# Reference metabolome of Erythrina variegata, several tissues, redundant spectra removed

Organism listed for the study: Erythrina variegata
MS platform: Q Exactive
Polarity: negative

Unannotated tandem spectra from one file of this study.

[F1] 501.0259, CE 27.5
<pre>
{360.0161, 3}
{359.0144, 69}
{343.0370, 4}
{217.0028, 100}
{201.0254, 35}
{174.9924, 23}
{157.0359, 4}
{59.0138, 77}
</pre>

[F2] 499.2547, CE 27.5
<pre>
{59.0138, 100}
</pre>

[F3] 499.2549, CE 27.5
<pre>
{59.0138, 100}
</pre>

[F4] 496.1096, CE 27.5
<pre>
{61.9883, 100}
</pre>

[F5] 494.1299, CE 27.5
<pre>
{61.9883, 100}
</pre>

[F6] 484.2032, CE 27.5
<pre>
{61.9882, 100}
</pre>

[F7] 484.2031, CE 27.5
<pre>
{96.9601, 3}
{61.9883, 100}
</pre>

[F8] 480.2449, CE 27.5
<pre>
{61.9883, 100}
{59.0137, 3}
</pre>

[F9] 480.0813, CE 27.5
<pre>
{96.9601, 100}
{79.9573, 3}
</pre>

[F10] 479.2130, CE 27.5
<pre>
{59.0138, 100}
</pre>

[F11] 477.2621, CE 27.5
<pre>
{397.7778, 19}
{362.1561, 16}
{279.2327, 100}
{220.8149, 15}
{102.9236, 14}
{61.9880, 23}
{51.9702, 14}
</pre>

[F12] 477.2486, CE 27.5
<pre>
{459.2228, 11}
{415.2328, 5}
{273.1036, 4}
{272.1007, 3}
{267.1232, 16}
{250.1132, 4}
{249.1105, 100}
{237.1104, 13}
{235.0948, 6}
{223.1314, 28}
{203.1056, 5}
{183.1386, 8}
{181.1229, 7}
{167.0607, 5}
{166.0590, 8}
{165.0554, 14}
{150.0320, 3}
{59.0138, 7}
</pre>

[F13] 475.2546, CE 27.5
<pre>
{59.0138, 100}
</pre>

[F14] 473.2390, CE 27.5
<pre>
{59.0138, 100}
</pre>

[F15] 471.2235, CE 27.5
<pre>
{207.1388, 6}
{59.0138, 100}
</pre>

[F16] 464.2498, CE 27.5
<pre>
{61.9883, 100}
</pre>

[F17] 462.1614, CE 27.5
<pre>
{137.0241, 5}
{136.0404, 4}
{122.0247, 100}
{59.0137, 9}
</pre>

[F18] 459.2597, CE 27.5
<pre>
{59.0138, 100}
</pre>

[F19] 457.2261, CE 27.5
<pre>
{457.2260, 7}
{172.9545, 5}
{116.9286, 6}
{116.9208, 4}
{115.9207, 100}
{100.9336, 4}
{99.9258, 5}
</pre>

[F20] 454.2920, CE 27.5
<pre>
{61.9883, 100}
</pre>

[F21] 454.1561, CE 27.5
<pre>
{369.0623, 3}
{353.0659, 4}
{305.1597, 4}
{116.9287, 3}
{96.9601, 8}
{71.0138, 4}
{61.9883, 100}
{59.0138, 32}
</pre>

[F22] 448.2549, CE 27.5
<pre>
{358.0647, 10}
{328.0546, 18}
{327.0495, 4}
{300.0584, 4}
{299.0533, 4}
{298.0444, 4}
{152.9954, 11}
{78.9589, 5}
{61.9883, 100}
{59.0137, 4}
</pre>

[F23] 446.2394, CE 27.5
<pre>
{357.0615, 6}
{327.0506, 14}
{299.0547, 3}
{297.0404, 3}
{152.9958, 10}
{78.9591, 5}
{61.9883, 100}
{59.0137, 5}
</pre>

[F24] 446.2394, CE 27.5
<pre>
{357.0615, 6}
{327.0506, 14}
{299.0547, 3}
{297.0404, 3}
{152.9958, 10}
{78.9591, 5}
{61.9883, 100}
{59.0137, 5}
</pre>

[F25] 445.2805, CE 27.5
<pre>
{325.0346, 3}
{311.2226, 24}
{297.0402, 4}
{287.0544, 4}
{269.0451, 12}
{96.9601, 26}
{91.0400, 5}
{61.9883, 15}
{59.0138, 100}
</pre>

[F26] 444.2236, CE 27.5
<pre>
{269.0455, 9}
{61.9883, 100}
{59.0137, 14}
</pre>

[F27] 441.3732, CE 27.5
<pre>
{441.3733, 100}
</pre>

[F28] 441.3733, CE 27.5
<pre>
{441.3737, 100}
{423.3611, 1}
{407.3331, 1}
{70.4069, 1}
</pre>

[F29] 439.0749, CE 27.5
<pre>
{96.9693, 21}
{96.9601, 100}
{78.9590, 11}
</pre>

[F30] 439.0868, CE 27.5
<pre>
{439.0879, 3}
{96.9694, 100}
{96.9600, 43}
{78.9590, 42}
</pre>

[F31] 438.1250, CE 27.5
<pre>
{96.9601, 24}
{61.9883, 100}
</pre>

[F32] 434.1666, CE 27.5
<pre>
{61.9883, 100}
{59.0137, 5}
</pre>

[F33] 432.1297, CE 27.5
<pre>
{312.0602, 4}
{61.9883, 100}
</pre>

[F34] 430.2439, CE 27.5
<pre>
{341.0660, 10}
{323.0558, 3}
{311.0558, 34}
{283.0611, 22}
{281.0458, 4}
{269.0459, 3}
{96.9600, 12}
{61.9883, 100}
{59.0138, 6}
</pre>

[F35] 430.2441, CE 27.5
<pre>
{341.0668, 13}
{323.0567, 5}
{311.0561, 50}
{283.0610, 27}
{281.0454, 5}
{269.0452, 5}
{117.0349, 6}
{96.9601, 26}
{61.9883, 100}
{59.0138, 7}
</pre>

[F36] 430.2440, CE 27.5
<pre>
{341.0662, 23}
{323.0547, 8}
{311.0558, 82}
{295.0602, 5}
{283.0610, 50}
{282.0533, 5}
{281.0446, 7}
{269.0444, 6}
{161.0241, 4}
{117.0345, 8}
{61.9882, 100}
{59.0137, 15}
</pre>

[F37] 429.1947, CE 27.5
<pre>
{429.1947, 6}
{172.9546, 6}
{116.9286, 6}
{116.9208, 5}
{115.9208, 100}
{100.9336, 3}
{99.9258, 5}
</pre>

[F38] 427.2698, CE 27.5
<pre>
{367.1326, 4}
{330.0553, 12}
{293.2113, 3}
{61.9883, 18}
{59.0138, 100}
</pre>

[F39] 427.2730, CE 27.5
<pre>
{427.2698, 29}
{255.0664, 11}
{201.0821, 11}
{190.8573, 10}
{177.8181, 9}
{150.8685, 9}
{135.0087, 22}
{113.0794, 10}
{96.9601, 62}
{91.0187, 16}
{61.9882, 18}
{59.0138, 100}
</pre>

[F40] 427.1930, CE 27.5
<pre>
{61.9883, 100}
{59.0138, 10}
</pre>

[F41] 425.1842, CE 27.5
<pre>
{425.1855, 10}
{327.2175, 7}
{309.1013, 5}
{295.0838, 4}
{267.0909, 9}
{265.0760, 7}
{96.9693, 15}
{96.9601, 100}
{78.9590, 7}
{59.0138, 8}
</pre>

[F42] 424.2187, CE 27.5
<pre>
{61.9883, 100}
{59.0138, 81}
</pre>

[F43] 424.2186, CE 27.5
<pre>
{61.9883, 33}
{59.0138, 100}
</pre>

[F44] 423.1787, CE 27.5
<pre>
{423.1805, 100}
{90.0094, 22}
{61.9884, 36}
{59.0138, 39}
</pre>

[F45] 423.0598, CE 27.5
<pre>
{96.9693, 18}
{96.9601, 100}
{78.9590, 8}
{59.0138, 9}
</pre>

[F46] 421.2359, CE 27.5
<pre>
{403.2466, 100}
{314.6611, 40}
{284.3355, 60}
{280.9847, 44}
{188.0822, 43}
{61.9883, 52}
{59.0135, 79}
</pre>

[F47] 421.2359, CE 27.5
<pre>
{340.2354, 7}
{339.2325, 72}
{185.0218, 7}
{164.1165, 4}
{163.1128, 100}
{110.9854, 4}
</pre>

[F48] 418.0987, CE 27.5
<pre>
{358.0644, 6}
{328.0539, 6}
{298.0428, 3}
{281.0929, 4}
{269.1026, 3}
{101.0243, 3}
{71.0138, 5}
{61.9883, 100}
{59.0138, 35}
</pre>

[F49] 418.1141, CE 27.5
<pre>
{61.9883, 100}
</pre>

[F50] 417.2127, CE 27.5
<pre>
{59.0138, 100}
</pre>

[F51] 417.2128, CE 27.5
<pre>
{59.0138, 100}
</pre>

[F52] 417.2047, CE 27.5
<pre>
{366.7947, 16}
{346.0861, 17}
{319.1302, 22}
{281.2444, 17}
{217.1328, 16}
{184.0816, 16}
{149.1232, 13}
{143.0919, 15}
{69.9136, 70}
{69.9096, 33}
{61.9883, 63}
{59.0138, 100}
{54.0790, 16}
{54.0765, 16}
</pre>

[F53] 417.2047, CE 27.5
<pre>
{267.0299, 41}
{112.8639, 25}
{101.0340, 21}
{96.9600, 28}
{89.9613, 23}
{59.0139, 100}
</pre>

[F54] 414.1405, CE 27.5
<pre>
{61.9883, 100}
{59.0138, 10}
</pre>

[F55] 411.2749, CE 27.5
<pre>
{59.0138, 100}
</pre>

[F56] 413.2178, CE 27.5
<pre>
{59.0137, 100}
</pre>

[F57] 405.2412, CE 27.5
<pre>
{374.0805, 28}
{118.9979, 24}
{112.0459, 24}
{61.9882, 53}
{59.0137, 100}
</pre>

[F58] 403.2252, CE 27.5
<pre>
{347.3742, 23}
{342.6534, 22}
{248.1345, 22}
{226.8567, 22}
{130.1110, 22}
{126.0337, 19}
{61.9881, 69}
{59.0138, 100}
</pre>

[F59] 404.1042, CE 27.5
<pre>
{61.9883, 100}
</pre>

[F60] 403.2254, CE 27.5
<pre>
{271.2279, 85}
{232.2528, 26}
{178.1423, 24}
{61.9883, 91}
{59.0137, 100}
{55.9771, 23}
</pre>

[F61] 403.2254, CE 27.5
<pre>
{244.2178, 35}
{129.8760, 33}
{96.9597, 34}
{82.0074, 33}
{61.9881, 44}
{59.0137, 100}
{54.0350, 30}
</pre>

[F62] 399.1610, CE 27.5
<pre>
{96.9601, 20}
{61.9883, 100}
</pre>

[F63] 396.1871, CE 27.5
<pre>
{61.9883, 34}
{59.0138, 100}
</pre>

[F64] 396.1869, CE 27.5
<pre>
{61.9883, 100}
{59.0138, 94}
</pre>

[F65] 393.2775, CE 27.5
<pre>
{273.3418, 28}
{267.1486, 33}
{158.1224, 30}
{69.9582, 56}
{69.9540, 100}
</pre>

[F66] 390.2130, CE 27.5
<pre>
{61.9883, 100}
{59.0137, 4}
</pre>

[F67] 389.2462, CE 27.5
<pre>
{244.8565, 31}
{89.0242, 39}
{61.9883, 47}
{61.9662, 29}
{59.0138, 100}
</pre>

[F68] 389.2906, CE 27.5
<pre>
{59.0138, 100}
</pre>

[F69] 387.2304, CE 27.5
<pre>
{266.3281, 22}
{237.2865, 24}
{218.9436, 18}
{212.1300, 19}
{199.1943, 20}
{141.0169, 46}
{130.9074, 19}
{61.9882, 35}
{59.0138, 100}
</pre>

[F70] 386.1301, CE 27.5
<pre>
{224.0643, 8}
{223.0606, 4}
{174.0168, 4}
{149.0242, 4}
{61.9883, 100}
{59.0137, 6}
</pre>

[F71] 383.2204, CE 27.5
<pre>
{309.2058, 64}
{299.0587, 26}
{291.1963, 74}
{171.0459, 36}
{83.0498, 25}
{61.9883, 75}
{59.0137, 100}
</pre>

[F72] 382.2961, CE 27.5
<pre>
{59.0138, 100}
</pre>

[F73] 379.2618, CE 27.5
<pre>
{361.3794, 100}
{253.1196, 88}
{200.2033, 95}
{150.9825, 92}
{63.0627, 90}
</pre>

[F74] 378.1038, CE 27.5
<pre>
{61.9883, 100}
</pre>
